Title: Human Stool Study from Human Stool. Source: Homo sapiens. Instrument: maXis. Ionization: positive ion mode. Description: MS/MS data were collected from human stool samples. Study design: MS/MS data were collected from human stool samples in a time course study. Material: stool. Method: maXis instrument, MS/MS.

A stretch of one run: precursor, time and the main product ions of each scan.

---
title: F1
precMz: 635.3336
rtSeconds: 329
mass: [133.0816, 177.1068, 349.1737, 437.2263, 481.2488, 525.2742, 569.3015, 633.3192, 633.6556, 635.3302]
RelativeIntensity: [37, 37, 50, 51, 58, 77, 46, 60, 56, 100]

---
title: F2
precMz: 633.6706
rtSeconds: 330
mass: [133.0822, 177.1088, 305.1447, 393.1964, 437.2238, 481.2478, 508.2000, 525.2737, 569.2930, 613.3214]
RelativeIntensity: [100, 63, 40, 38, 57, 71, 27, 87, 58, 55]

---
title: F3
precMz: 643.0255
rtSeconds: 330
mass: [113.0557, 133.0826, 137.0551, 177.1057, 393.2009, 437.2251, 481.2483, 525.2747, 569.3004, 614.3246]
RelativeIntensity: [22, 100, 29, 41, 40, 34, 34, 42, 30, 24]

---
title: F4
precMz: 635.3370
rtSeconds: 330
mass: [133.0819, 177.1082, 393.2010, 437.2218, 481.2491, 525.2730, 569.2952, 613.3239, 633.3146, 633.6537]
RelativeIntensity: [100, 69, 65, 39, 67, 88, 63, 47, 37, 45]

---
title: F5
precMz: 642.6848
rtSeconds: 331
mass: [111.0434, 133.0824, 177.1076, 221.1314, 349.1727, 437.2217, 481.2526, 525.2755, 569.2958, 613.3275]
RelativeIntensity: [18, 100, 64, 18, 28, 27, 48, 39, 43, 27]

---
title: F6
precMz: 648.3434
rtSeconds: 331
mass: [133.0824, 349.1682, 393.1995, 437.2205, 481.2499, 522.2441, 525.2713, 526.2786, 569.2974, 613.3208]
RelativeIntensity: [92, 37, 47, 56, 66, 47, 76, 40, 100, 68]

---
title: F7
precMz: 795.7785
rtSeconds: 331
mass: [133.0823, 157.0826, 177.1072, 178.1124, 239.1423, 283.1682, 327.1907, 349.1647, 371.2128, 525.2791]
RelativeIntensity: [100, 15, 62, 16, 18, 18, 18, 18, 20, 22]

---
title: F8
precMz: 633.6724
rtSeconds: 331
mass: [113.0563, 133.0825, 177.1059, 393.1990, 437.2212, 481.2502, 525.2739, 526.2811, 569.2966, 613.3241]
RelativeIntensity: [29, 100, 66, 53, 84, 85, 62, 48, 70, 69]

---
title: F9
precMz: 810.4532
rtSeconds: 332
mass: [133.0821, 134.0871, 175.0923, 177.1069, 221.1297, 239.1447, 349.1696, 371.2146, 393.1962, 437.2188]
RelativeIntensity: [100, 13, 19, 84, 15, 14, 15, 15, 16, 19]

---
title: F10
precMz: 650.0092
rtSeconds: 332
mass: [133.0823, 177.1071, 393.1985, 437.2216, 481.2489, 525.2691, 569.2969, 613.3170, 647.9933, 648.3199]
RelativeIntensity: [100, 55, 34, 86, 63, 91, 73, 54, 69, 71]

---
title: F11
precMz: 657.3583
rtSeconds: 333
mass: [133.0822, 177.1067, 437.2229, 467.2256, 481.2456, 498.2458, 499.2490, 525.2670, 569.2968, 591.2959]
RelativeIntensity: [100, 43, 34, 28, 32, 70, 29, 35, 43, 31]

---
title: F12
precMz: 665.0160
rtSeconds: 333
mass: [133.0824, 437.2211, 481.2451, 525.2687, 569.2956, 657.3387, 662.6666, 663.0026, 663.3419, 665.0084]
RelativeIntensity: [43, 34, 41, 40, 44, 33, 35, 54, 29, 100]

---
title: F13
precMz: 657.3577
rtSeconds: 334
mass: [133.0809, 177.1064, 199.1723, 340.2461, 437.2216, 481.2390, 498.2393, 525.2674, 591.2958, 613.3168]
RelativeIntensity: [100, 67, 31, 38, 34, 42, 65, 36, 31, 45]

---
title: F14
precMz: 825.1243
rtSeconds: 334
mass: [113.0557, 133.0813, 134.0859, 177.1051, 221.1310, 283.1617, 327.1898, 415.2360, 525.2718, 745.3846]
RelativeIntensity: [16, 100, 15, 62, 17, 20, 12, 14, 13, 12]

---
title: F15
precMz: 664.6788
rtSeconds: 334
mass: [133.0804, 177.1077, 437.2182, 481.2430, 525.2682, 569.2860, 613.3116, 657.3445, 662.6656, 664.6700]
RelativeIntensity: [97, 84, 35, 43, 60, 43, 45, 33, 50, 100]

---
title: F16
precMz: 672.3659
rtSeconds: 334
mass: [133.0831, 144.0709, 177.1064, 263.1312, 349.1702, 419.2156, 437.2163, 525.2667, 569.2894, 613.3201]
RelativeIntensity: [100, 50, 89, 54, 57, 45, 45, 59, 70, 100]

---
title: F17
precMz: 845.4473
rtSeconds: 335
mass: [133.0815, 177.1049, 305.1494, 349.1697, 393.1953, 437.2162, 481.2495, 482.2502, 525.2700, 569.2919]
RelativeIntensity: [100, 64, 31, 38, 47, 45, 57, 31, 66, 61]

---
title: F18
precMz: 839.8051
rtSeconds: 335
mass: [113.0568, 133.0823, 137.0560, 177.1057, 221.1306, 283.1677, 371.2173, 415.2420, 437.2228, 481.2453]
RelativeIntensity: [14, 100, 16, 61, 22, 11, 10, 25, 17, 12]

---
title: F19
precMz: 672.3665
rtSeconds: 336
mass: [113.0595, 133.0817, 177.1077, 185.1263, 187.1391, 437.2203, 481.2463, 482.2287, 569.2945, 613.3245]
RelativeIntensity: [24, 100, 70, 28, 25, 31, 32, 27, 35, 34]

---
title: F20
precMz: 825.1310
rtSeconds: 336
mass: [131.0645, 133.0826, 137.0585, 177.1065, 269.1329, 349.1742, 371.2148, 393.1946, 481.2448, 525.2667]
RelativeIntensity: [17, 100, 16, 53, 16, 17, 15, 23, 20, 17]

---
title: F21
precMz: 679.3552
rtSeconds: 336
mass: [133.0806, 177.1092, 481.2477, 525.2723, 569.2949, 613.3265, 614.3350, 677.3353, 677.6761, 679.3500]
RelativeIntensity: [100, 53, 46, 75, 59, 51, 39, 72, 40, 94]

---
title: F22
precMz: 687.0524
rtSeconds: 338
mass: [113.0557, 133.0842, 145.0163, 177.1093, 221.1343, 437.2281, 481.2556, 525.2761, 569.3028, 570.3181]
RelativeIntensity: [31, 100, 33, 51, 33, 47, 40, 39, 31, 33]

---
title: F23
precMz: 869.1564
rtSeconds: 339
mass: [131.0687, 133.0820, 175.0945, 177.1072, 221.1333, 265.1584, 269.1270, 327.1915, 437.2202, 481.2474]
RelativeIntensity: [17, 100, 28, 77, 20, 28, 16, 26, 19, 17]

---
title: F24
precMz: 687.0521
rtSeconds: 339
mass: [110.0733, 133.0816, 138.0313, 177.1095, 349.1782, 393.1966, 481.2466, 482.2426, 525.2733, 569.2928]
RelativeIntensity: [29, 100, 31, 42, 34, 28, 60, 29, 52, 43]

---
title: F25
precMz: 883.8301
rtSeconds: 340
mass: [113.0561, 131.0668, 133.0829, 155.0689, 177.1078, 221.1292, 283.1640, 371.2190, 437.2302, 459.2725]
RelativeIntensity: [16, 13, 100, 15, 57, 16, 18, 20, 13, 17]

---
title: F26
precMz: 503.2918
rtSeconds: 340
mass: [152.0702, 180.0935, 194.0750, 217.1207, 274.1185, 331.1232, 333.1336, 345.1356, 346.1393, 375.1469]
RelativeIntensity: [29, 25, 32, 24, 39, 44, 43, 100, 56, 30]

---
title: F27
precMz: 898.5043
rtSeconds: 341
mass: [133.0825, 177.1068, 181.0817, 219.1165, 221.1316, 239.1435, 265.1516, 283.1630, 415.2373, 613.3296]
RelativeIntensity: [100, 54, 13, 14, 21, 13, 15, 14, 13, 12]

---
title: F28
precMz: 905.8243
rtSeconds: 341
mass: [133.0824, 349.1742, 393.1953, 437.2287, 481.2494, 525.2760, 569.3097, 613.3351, 904.1412, 905.8320]
RelativeIntensity: [100, 43, 54, 65, 37, 32, 45, 74, 34, 50]

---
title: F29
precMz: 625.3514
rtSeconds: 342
mass: [301.1526, 303.1656, 344.1695, 345.1690, 468.2433, 469.2490, 593.3256, 594.3309, 622.0228, 623.0223]
RelativeIntensity: [27, 14, 40, 11, 100, 29, 54, 17, 52, 20]

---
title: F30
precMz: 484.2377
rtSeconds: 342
mass: [180.1000, 271.1429, 281.1250, 299.1348, 331.1599, 332.1661, 341.1471, 343.1686, 359.1542, 360.1622]
RelativeIntensity: [9, 17, 8, 7, 39, 11, 8, 8, 100, 22]
